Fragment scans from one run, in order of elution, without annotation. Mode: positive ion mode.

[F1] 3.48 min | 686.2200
LARGE (>25%): m/z 667.118,667.980
SMALL (<25%): m/z 345.205,500.354,524.517,586.188,592.745,606.109,622.211,624.226,640.163,642.139,645.961,649.262,650.180,651.084,653.891,663.269,664.095,668.542,669.076,677.241

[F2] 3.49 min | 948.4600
LARGE (>25%): m/z 929.865
SMALL (<25%): m/z 418.233,422.031,455.999,510.193,510.987,540.420,560.891,572.306,646.026,664.947,675.236,723.712,814.283,845.337,886.164,904.615,907.213,930.417

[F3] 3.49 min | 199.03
LARGE (>25%): m/z 68.948,80.911,82.921,92.892,96.988,106.973,120.930,138.913,153.116,157.983,163.089,181.046,181.958
SMALL (<25%): m/z 78.955,100.006,114.006,124.105,124.961,128.032,140.045,170.982,180.002

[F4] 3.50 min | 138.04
LARGE (>25%): m/z 95.960,109.993,110.907,120.003,120.933
SMALL (<25%): m/z 82.967,93.913,95.074,96.886

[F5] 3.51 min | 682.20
LARGE (>25%): m/z 620.217,646.179,663.127,664.146
SMALL (<25%): m/z 394.456,396.809,428.034,462.801,521.071,530.984,592.796,601.670,618.322,621.267,635.343,638.167,638.823,639.497,642.402,647.256,671.556,672.653

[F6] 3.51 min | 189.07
LARGE (>25%): m/z 143.161,146.986,161.078,170.937
SMALL (<25%): m/z 82.976,94.037,101.024,107.077,125.873,129.116,132.953,145.049,146.078,148.019,153.152,157.071,158.205,161.946,169.102,172.135,173.964

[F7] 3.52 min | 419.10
LARGE (>25%): m/z 400.272,401.111
SMALL (<25%): m/z 355.015,357.172,358.093,359.169,365.082,373.210,374.183,375.168,383.229,384.031,402.241

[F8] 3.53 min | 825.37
LARGE (>25%): m/z 807.084,808.167
SMALL (<25%): m/z 355.258,366.098,379.938,429.110,473.095,490.336,553.067,563.092,605.324,640.117,643.811,665.734,704.409,729.195,763.014,763.553,779.153,780.958,805.322,816.757

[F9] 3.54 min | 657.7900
LARGE (>25%): m/z 622.166,639.144,640.093
SMALL (<25%): m/z 264.317,346.141,407.286,454.268,457.034,541.348,562.918,567.294,570.786,578.282,585.260,596.251,604.393,611.023,613.126,614.192,621.174,641.127,651.205

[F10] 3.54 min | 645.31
LARGE (>25%): m/z 609.045,627.077,627.955
SMALL (<25%): m/z 451.087,472.116,480.268,487.274,537.363,562.323,576.837,581.813,583.078,584.039,592.157,601.063,602.211,609.834,610.421,613.254,635.614

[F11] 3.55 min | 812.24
LARGE (>25%): m/z 793.550,794.273
SMALL (<25%): m/z 271.294,323.138,324.807,405.325,432.118,451.995,510.719,587.039,595.317,684.251,714.003,749.161,750.229,758.368,766.470,768.038,776.032,788.264,795.409,803.327

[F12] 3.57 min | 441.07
LARGE (>25%): m/z 422.184,423.076
SMALL (<25%): m/z 266.054,379.167,380.060,394.159,395.141,396.159,397.207,404.075,405.136,424.217

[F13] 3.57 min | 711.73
LARGE (>25%): m/z 648.962,667.156,676.414,693.061,694.014
SMALL (<25%): m/z 369.374,393.894,410.115,452.421,456.273,563.285,593.317,616.658,638.336,647.029,666.179,668.340,674.913,679.272,694.779,702.090,702.817

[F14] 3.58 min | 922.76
LARGE (>25%): m/z 395.181,399.044,444.284,447.782,459.188,469.990,500.325,512.780,534.385,552.818,570.304,586.246,610.185,624.014,753.009,778.536,797.164,811.670,878.073,885.835,900.901,903.984

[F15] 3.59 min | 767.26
LARGE (>25%): m/z 723.259,731.198,748.645,749.211
SMALL (<25%): m/z 279.032,326.146,343.160,409.146,425.177,468.168,534.817,545.641,580.298,604.365,620.915,638.562,643.157,648.413,676.650,687.444,725.239,750.174

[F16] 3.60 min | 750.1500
LARGE (>25%): m/z 647.600,697.332,706.088,715.167,727.913,732.093
SMALL (<25%): m/z 263.130,316.254,341.825,382.392,445.974,590.372,622.266,686.185,696.305,702.892,709.868,713.901,718.243,721.498,731.108,733.161

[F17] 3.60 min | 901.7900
LARGE (>25%): m/z 805.372,836.846,857.437,883.002,884.242,901.780
SMALL (<25%): m/z 433.087,441.048,446.225,481.445,484.867,487.206,630.725,743.178,745.294,755.114,847.014,847.736,862.641,865.501,879.405,880.202

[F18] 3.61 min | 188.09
LARGE (>25%): m/z 169.978
SMALL (<25%): m/z 105.988,113.881,126.120,128.023,141.894,144.077,146.082,155.992,159.934,170.981

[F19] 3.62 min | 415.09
LARGE (>25%): m/z 396.234,397.021
SMALL (<25%): m/z 351.086,352.089,353.130,354.138,369.169,370.156,371.209,372.185,379.115,379.908,398.061

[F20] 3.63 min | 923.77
LARGE (>25%): m/z 869.765,905.100
SMALL (<25%): m/z 342.240,353.970,437.236,443.936,479.082,518.231,604.987,708.469,741.770,742.910,824.561,843.155,858.865,861.353,863.949,865.467,868.730,883.381,887.299,913.670

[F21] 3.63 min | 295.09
LARGE (>25%): m/z 127.984,129.013,276.134,277.059
SMALL (<25%): m/z 207.045,231.138,231.986,233.094,248.113,249.099,250.149,251.081,259.156,267.051,278.127

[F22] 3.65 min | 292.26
LARGE (>25%): m/z 128.093,129.017
SMALL (<25%): m/z 246.165,248.204,274.087,275.051

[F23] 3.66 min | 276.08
LARGE (>25%): m/z 230.025,258.051,259.137
SMALL (<25%): m/z 145.020,167.891,172.046,186.009,202.057,204.075,212.137,214.869,216.015,217.169,231.066,232.006,233.231,234.086,240.048,240.893,248.155,257.239

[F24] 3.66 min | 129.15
LARGE (>25%): m/z 82.959,86.877,96.861,110.893
SMALL (<25%): m/z 84.067,100.985,111.957

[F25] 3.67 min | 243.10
LARGE (>25%): m/z 127.054,225.058,226.025
SMALL (<25%): m/z 163.094,169.150,179.177,182.184,183.223,196.183,197.108,198.240,199.209,200.007,201.204,206.949,215.104,224.144,234.153

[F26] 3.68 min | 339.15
LARGE (>25%): m/z 321.109
SMALL (<25%): m/z 277.050,293.031,294.164,295.150,303.067,311.205,320.228,322.074

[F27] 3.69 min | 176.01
LARGE (>25%): m/z 116.029,148.011,158.005
SMALL (<25%): m/z 129.879,132.943,134.055,146.869,157.139,158.966,161.107

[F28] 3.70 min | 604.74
LARGE (>25%): m/z 569.103,586.145,587.039
SMALL (<25%): m/z 355.212,506.439,522.435,540.037,541.289,542.250,543.156,544.105,551.058,558.101,558.915,560.194,561.121,564.184,565.080,568.111,585.636,587.983,595.597

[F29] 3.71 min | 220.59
LARGE (>25%): m/z 175.010,202.034,203.010
SMALL (<25%): m/z 121.920,138.919,157.191,160.117,161.020,162.022,164.059,174.129,175.919,177.009,178.035,179.152,192.020,193.072,204.063,211.007

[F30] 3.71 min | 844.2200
LARGE (>25%): m/z 673.307,722.970,765.779,800.281,808.490,826.115,826.987
SMALL (<25%): m/z 379.299,425.948,454.200,522.012,530.364,579.390,642.552,745.253,767.304,781.197,782.385,784.150,798.097,799.161,812.327

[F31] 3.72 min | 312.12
LARGE (>25%): m/z 294.060
SMALL (<25%): m/z 238.159,250.178,252.154,266.099,268.058,276.204,284.036,295.066

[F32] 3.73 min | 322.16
LARGE (>25%): m/z 304.152,305.048
SMALL (<25%): m/z 258.264,260.219,262.227,263.932,276.102,277.063,278.187,286.138,294.188,312.882

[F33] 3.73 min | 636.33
LARGE (>25%): m/z 403.199,618.185
SMALL (<25%): m/z 366.370,377.065,529.260,549.503,556.165,574.259,575.239,589.045,592.366,593.422,598.987,600.212,601.096,604.086,604.856,617.657,618.994,619.589,620.428,626.910

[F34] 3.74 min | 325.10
LARGE (>25%): m/z 268.155,307.087
SMALL (<25%): m/z 212.048,263.080,269.183,279.098,281.161,289.092,306.231,308.066

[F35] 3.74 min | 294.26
LARGE (>25%): m/z 128.035,129.035,250.121,276.135,277.039
SMALL (<25%): m/z 204.090,206.059,207.088,208.155,216.164,230.084,232.082,233.131,234.072,235.053,248.055,249.196,252.061,258.078,266.069,284.895

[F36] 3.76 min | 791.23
LARGE (>25%): m/z 631.039,747.130,773.075
SMALL (<25%): m/z 379.137,396.059,399.215,408.191,423.231,510.086,570.401,576.863,684.185,693.137,703.316,711.269,724.183,729.191,733.248,750.420,754.759,774.124,782.510

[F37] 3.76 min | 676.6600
LARGE (>25%): m/z 633.287,658.087,659.174
SMALL (<25%): m/z 404.929,500.378,532.034,566.150,579.135,588.114,594.118,595.989,614.330,616.268,622.871,630.303,632.398,640.238,641.248,644.445,655.433,660.073,666.795

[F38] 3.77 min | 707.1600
LARGE (>25%): m/z 671.035,689.039
SMALL (<25%): m/z 387.181,445.461,477.521,538.159,551.059,571.448,574.320,589.458,603.078,625.146,633.378,641.099,644.078,645.108,647.153,661.254,662.008,663.173,688.149,690.176

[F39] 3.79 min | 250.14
LARGE (>25%): m/z 200.981,232.053
SMALL (<25%): m/z 168.957,189.017,190.063,191.023,204.067,206.062,233.190

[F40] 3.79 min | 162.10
LARGE (>25%): m/z 119.913,126.004
SMALL (<25%): m/z 80.993,101.983,115.960,134.100,143.993,144.819

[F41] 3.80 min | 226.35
LARGE (>25%): m/z 208.064
SMALL (<25%): m/z 128.061,140.052,165.992,180.079,181.066,182.181,183.111,184.044,194.224,198.102,209.153

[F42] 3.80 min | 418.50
LARGE (>25%): m/z 383.033,400.107,401.031
SMALL (<25%): m/z 354.288,355.055,356.181,357.218,357.956,359.144,360.205,364.246,364.947,372.045,373.076,374.183,375.198,382.194,390.086,391.152,396.073,402.082,408.914

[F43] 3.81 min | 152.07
LARGE (>25%): m/z 82.994,109.907,110.846,123.992,133.934,134.980
SMALL (<25%): m/z 69.932,81.969,88.930,95.950,107.013,108.850,112.149,116.980,124.999,136.994

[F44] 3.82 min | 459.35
LARGE (>25%): m/z 441.069,442.138
SMALL (<25%): m/z 397.164,413.067,413.953,415.207,416.150,423.148,423.998,449.937,450.725

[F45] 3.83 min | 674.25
LARGE (>25%): m/z 656.145
SMALL (<25%): m/z 475.992,570.304,613.975,620.125,629.291,630.083,633.223,634.013,638.316,639.092,655.301,657.112,664.613

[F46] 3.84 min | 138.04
LARGE (>25%): m/z 95.965,96.968,109.930,119.896,121.102
SMALL (<25%): m/z 81.920,97.967,108.013,110.958,122.896

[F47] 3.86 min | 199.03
LARGE (>25%): m/z 82.884,96.956,181.047
SMALL (<25%): m/z 68.936,80.874,93.022,95.025,99.928,106.912,109.130,110.910,114.056,121.036,124.062,124.948,135.079,138.987,153.024,158.005,163.004,180.102,181.996

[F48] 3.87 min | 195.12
LARGE (>25%): m/z 132.962,177.031
SMALL (<25%): m/z 106.922,138.008,149.071,150.956,152.982,167.116,178.092

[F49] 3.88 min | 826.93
LARGE (>25%): m/z 789.978,808.090,808.804
SMALL (<25%): m/z 423.149,429.975,462.455,493.417,528.336,576.125,618.344,713.069,737.282,746.174,764.171,765.260,766.865,771.377,779.053,781.255,782.742,791.281,809.445

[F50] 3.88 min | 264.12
LARGE (>25%): m/z 246.049
SMALL (<25%): m/z 160.012,204.069,218.061,219.046,220.179,236.033,247.077

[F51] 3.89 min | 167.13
LARGE (>25%): m/z 111.005,124.995,125.958,140.116,148.992
SMALL (<25%): m/z 121.101,124.011,139.086,150.015

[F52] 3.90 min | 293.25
LARGE (>25%): m/z 128.040,275.112
SMALL (<25%): m/z 128.995,246.997,248.009,249.136,276.042

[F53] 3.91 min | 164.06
LARGE (>25%): m/z 121.910
SMALL (<25%): m/z 104.877,112.948,146.938

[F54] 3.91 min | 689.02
LARGE (>25%): m/z 670.140,671.014
SMALL (<25%): m/z 345.100,362.054,402.098,473.954,484.191,556.954,584.135,589.007,626.454,627.057,628.293,642.061,643.408,644.180,648.869,651.714,652.632,653.432,672.196,679.268

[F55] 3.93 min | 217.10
LARGE (>25%): m/z 173.068,188.966,199.023,200.021
SMALL (<25%): m/z 136.868,142.122,145.083,155.038,156.107,157.017,159.142,161.136,166.881,171.112,172.015,174.067,174.948,176.178,185.187,190.145,198.094,202.159

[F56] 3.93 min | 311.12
LARGE (>25%): m/z 293.097
SMALL (<25%): m/z 182.027,249.096,251.020,265.108,267.137,275.070,279.062,283.129,294.083

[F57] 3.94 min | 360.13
LARGE (>25%): m/z 342.041,343.062
SMALL (<25%): m/z 287.132,298.168,299.172,300.181,301.057,314.078,315.136,316.220,324.173,325.058,341.133

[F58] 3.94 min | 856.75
LARGE (>25%): m/z 394.303,570.267,634.543,648.040,663.502,675.599,676.241,704.512,749.884,792.804,820.140,821.121,838.306
SMALL (<25%): m/z 320.253,399.160,511.260,596.948,639.004,718.171,732.421,740.906,812.163

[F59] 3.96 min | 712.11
LARGE (>25%): m/z 676.944,694.080
SMALL (<25%): m/z 375.205,444.152,468.074,486.324,538.201,543.286,551.118,590.561,609.257,631.385,632.184,649.857,659.043,665.344,668.276,675.937,682.183,693.147,694.797,695.405

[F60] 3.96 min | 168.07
LARGE (>25%): m/z 125.878,149.891
SMALL (<25%): m/z 97.990,112.006,135.971,139.971,150.982

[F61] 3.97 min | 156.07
LARGE (>25%): m/z 113.919,137.993
SMALL (<25%): m/z 109.925,110.987,124.003,128.013,138.942

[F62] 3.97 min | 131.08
LARGE (>25%): m/z 84.928,89.872,112.966,113.893
SMALL (<25%): m/z 85.884,87.042,87.990,89.029,100.943,103.114,109.917

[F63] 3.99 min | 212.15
LARGE (>25%): m/z 194.015,195.024
SMALL (<25%): m/z 83.926,125.966,138.111,140.106,141.028,150.033,151.093,152.056,165.915,167.043,168.003,169.959,176.109,180.133,182.062,184.159,198.798

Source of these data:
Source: Ircinia campana
Mass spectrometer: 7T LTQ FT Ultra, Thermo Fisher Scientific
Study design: Dissolved organic matter in reef seawater was profiled to test how sponge metabolism changes its composition. Seawater entering (inhalant) and exiting (exhalent) two Caribbean sponge species was compared with off reef seawater.
Setting: near-shore hard bottom reef
Method: reverse phase LC, positive ESI, FT-ICR
Treatment: exhalent seawater
Material: seawater dissolved organic matter extract
Title: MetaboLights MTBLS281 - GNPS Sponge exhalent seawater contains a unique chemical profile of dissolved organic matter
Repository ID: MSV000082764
